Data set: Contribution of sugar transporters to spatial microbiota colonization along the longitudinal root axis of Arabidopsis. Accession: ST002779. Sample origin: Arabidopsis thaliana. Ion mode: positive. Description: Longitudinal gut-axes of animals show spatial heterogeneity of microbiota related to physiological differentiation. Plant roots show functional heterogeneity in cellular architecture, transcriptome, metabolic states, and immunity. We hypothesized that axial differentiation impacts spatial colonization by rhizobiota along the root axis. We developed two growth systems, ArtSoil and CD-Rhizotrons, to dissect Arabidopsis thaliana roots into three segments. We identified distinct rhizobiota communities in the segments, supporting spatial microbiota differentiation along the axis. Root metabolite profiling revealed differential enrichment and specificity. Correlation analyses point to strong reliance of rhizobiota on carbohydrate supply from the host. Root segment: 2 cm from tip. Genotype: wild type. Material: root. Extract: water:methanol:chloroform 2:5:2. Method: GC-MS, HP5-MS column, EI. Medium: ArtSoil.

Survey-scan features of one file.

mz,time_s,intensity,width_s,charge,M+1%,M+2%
145.968,653,2.4e3,2,1,12,106
89.039,653,2.4e3,2,-,-,-
102.069,653,2.4e3,3,-,-,-
274.179,653,2.1e3,3,-,-,-
114.071,653,2.0e3,2,-,-,-
86.040,653,8.6e3,2,1,12,-
200.122,653,6.7e3,2,-,-,-
128.084,653,5.4e3,2,-,-,-
130.053,653,3.3e3,3,-,-,-
112.054,653,2.5e3,3,-,-,-
274.182,653,2.0e3,2,-,-,-
100.055,654,8.9e3,3,-,-,-
115.077,654,2.8e3,1,-,-,-
116.061,654,5.4e3,2,-,-,-
243.091,654,4.3e3,2,1,20,-
101.043,654,3.6e3,2,-,-,-
128.049,654,3.1e3,1,-,-,-
161.094,654,2.3e3,1,-,-,-
133.011,654,2.2e3,2,-,-,-
111.041,654,1.1e4,2,-,-,-
141.069,654,1.1e4,2,-,-,-
83.048,654,8.2e3,2,-,-,-
117.067,654,8.0e3,2,-,-,-
185.058,654,5.9e3,2,-,-,-
172.087,654,5.5e3,2,-,-,-
275.105,654,4.6e3,2,1,25,13
129.038,654,3.0e3,2,-,-,-
159.079,654,2.8e3,2,-,-,-
227.133,655,4.9e3,2,1,27,-
174.225,655,2.0e3,2,-,-,-
221.078,656,2.7e3,2,-,-,-
191.137,658,3.0e3,2,1,16,-
245.149,659,9.5e3,2,1,24,-
139.107,659,8.4e3,2,1,13,-
215.139,659,7.7e3,2,-,-,-
213.124,659,5.5e3,2,1,22,-
111.113,659,5.5e3,2,1,11,-
109.098,659,4.5e3,2,-,-,-
125.092,659,3.7e3,2,1,15,-
145.062,659,3.3e3,1,-,-,-
96.089,659,3.1e3,2,-,-,-
229.153,659,2.6e3,2,-,-,-
99.058,659,2.4e3,2,-,-,-
113.091,659,2.2e3,2,-,-,-
121.098,659,2.1e3,2,-,-,-
71.047,659,2.0e3,2,-,-,-
69.031,659,1.1e4,2,1,9,-
127.108,659,1.0e4,2,1,13,10
117.033,659,9.0e3,2,1,11,9
69.067,659,8.7e3,2,1,10,-
216.146,659,6.7e3,2,-,-,-
129.034,659,4.8e3,2,-,-,-
231.135,659,3.9e3,2,-,-,-
95.082,659,2.9e3,2,-,-,-
72.039,659,2.2e3,2,-,-,-
99.061,659,2.0e3,2,-,-,-
133.036,660,2.3e3,2,-,-,-
149.050,660,1.7e4,1,-,-,-
131.031,660,1.3e4,1,-,-,-
66.019,660,5.7e3,1,-,-,-
150.049,660,2.3e3,1,-,-,-
191.087,661,1.1e4,2,1,16,10
267.078,661,2.5e3,2,-,-,-
217.101,663,2.4e3,2,-,-,-
221.078,663,5.5e3,2,1,20,13
341.007,663,3.2e3,3,-,-,-
517.142,663,2.0e3,2,-,-,-
306.166,665,2.0e3,1,-,-,-
176.087,666,4.6e3,2,-,-,-
217.065,666,1.5e4,1,-,-,-
128.085,666,3.4e3,1,-,-,-
70.025,667,5.5e3,2,-,-,-
189.122,667,5.2e3,2,-,-,-
116.084,667,3.9e3,2,-,-,-
349.145,667,3.7e3,2,-,-,-
204.085,667,3.6e3,1,-,-,-
244.074,667,3.0e3,1,-,-,-
172.090,667,2.9e3,1,-,-,-
221.078,667,2.6e3,2,-,-,-
117.032,667,1.2e4,2,1,11,-
160.074,667,9.5e3,2,1,17,6
163.091,667,9.0e3,1,-,-,-
216.079,667,8.8e3,1,-,-,-
306.126,667,8.8e3,1,1,34,15
130.033,667,7.4e3,1,-,-,-
334.120,667,4.9e3,1,-,-,-
142.062,667,4.7e3,1,-,-,-
292.111,667,4.5e3,1,1,28,19
132.030,667,4.4e3,2,-,-,-
174.071,667,3.9e3,2,-,-,-
245.060,667,3.7e3,1,-,-,-
235.108,667,3.1e3,1,-,-,-
221.081,667,2.7e3,2,-,-,-
190.113,667,2.7e3,1,-,-,-
103.013,667,2.3e3,3,-,-,-
144.047,667,2.1e3,1,-,-,-
137.066,667,2.0e3,2,-,-,-
134.040,668,3.2e3,3,-,-,-
83.027,668,2.2e3,2,-,-,-
133.037,668,1.3e4,2,-,-,-
